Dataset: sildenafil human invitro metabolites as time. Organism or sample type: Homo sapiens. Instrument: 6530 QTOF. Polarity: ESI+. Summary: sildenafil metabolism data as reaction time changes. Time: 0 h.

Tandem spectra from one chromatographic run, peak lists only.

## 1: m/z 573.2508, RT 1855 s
m/z 101.0554   2; 113.0646   3; 115.0696   3; 199.1262   5; 291.0571   2; 343.1311   38; 344.1375   10; 345.1342   4; 388.1550   2; 485.1966   3; 501.2258   13; 502.2222   4; 503.2269   3; 573.2481   100.

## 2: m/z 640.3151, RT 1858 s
m/z 100.0461   100; 125.0520   7; 143.0755   4; 211.1238   17; 233.0779   4; 239.0828   5; 371.1189   8; 463.6885   9; 487.7341   7; 552.2177   6; 560.2670   10; 573.2413   29; 574.2599   5; 583.2193   4.

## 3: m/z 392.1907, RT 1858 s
m/z 100.0503   100; 125.9887   8; 134.0983   15; 148.0415   20; 152.8080   15; 156.8602   9; 157.9324   46; 175.2052   11; 216.9154   11; 262.9211   37; 272.0805   8; 285.7954   13; 289.2184   8; 333.4114   9.

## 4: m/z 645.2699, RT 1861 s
m/z 183.0974   17; 203.0643   11; 264.1360   13; 271.1204   16; 293.1124   13; 325.1179   58; 335.0945   13; 343.1403   22; 343.9215   18; 344.1520   15; 565.3381   11; 573.2548   95; 574.2576   30; 645.2696   100.

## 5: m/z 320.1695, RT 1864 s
m/z 100.0512   100; 107.0799   34; 109.0664   13; 133.8828   19; 142.9455   15; 148.9646   45; 158.9100   15; 167.9304   11; 180.9691   28; 192.0417   14; 193.1821   13; 202.9017   17; 221.9126   11; 264.1463   25.

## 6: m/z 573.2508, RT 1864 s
m/z 215.0760   1; 253.1032   2; 271.1104   13; 291.1204   2; 325.1204   2; 340.7756   3; 343.1339   33; 344.1314   5; 413.1794   3; 485.2109   2; 501.2327   18; 502.2293   7; 556.2039   3; 573.2494   100.

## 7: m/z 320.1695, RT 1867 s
m/z 100.0486   53; 104.9940   21; 115.0809   18; 125.0607   100; 129.0642   19; 135.9075   24; 143.9238   12; 158.8972   19; 188.9844   23; 189.0182   13; 191.0287   21; 202.9005   16; 219.8117   12; 245.8830   65.

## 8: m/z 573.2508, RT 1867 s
m/z 113.0518   3; 123.0418   3; 161.0414   2; 271.1147   4; 337.8414   3; 343.1333   41; 344.1446   3; 387.4784   4; 428.9897   3; 485.1960   2; 501.2365   19; 502.2292   3; 517.2164   3; 573.2498   100.

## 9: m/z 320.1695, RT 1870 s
m/z 100.0498   100; 101.0455   14; 102.0394   4; 107.0112   27; 125.0574   12; 154.1139   6; 157.9282   3; 164.9168   4; 169.9081   43; 170.1009   17; 185.1043   9; 197.8530   10; 198.0655   12; 202.9057   18.

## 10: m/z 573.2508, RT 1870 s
m/z 143.1014   2; 202.9312   4; 205.0363   2; 271.1225   3; 325.1238   5; 343.1357   25; 344.1254   5; 347.1295   2; 413.1776   2; 485.1954   3; 501.2314   7; 502.2234   3; 503.1812   2; 573.2488   100.

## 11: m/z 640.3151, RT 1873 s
m/z 100.0471   100; 101.0500   29; 127.0380   20; 136.0596   43; 143.0669   17; 155.1107   14; 222.0985   11; 387.1448   12; 394.6989   9; 460.1155   11; 529.2130   11; 550.1734   12; 573.2664   15; 585.2507   15.

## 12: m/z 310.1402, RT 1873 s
m/z 100.0797   24; 101.0588   5; 109.0497   18; 116.9383   21; 117.0693   100; 136.9181   15; 140.9093   8; 156.8863   53; 162.9574   6; 176.8804   17; 181.1313   5; 202.8997   17; 202.9247   13; 239.0726   8.
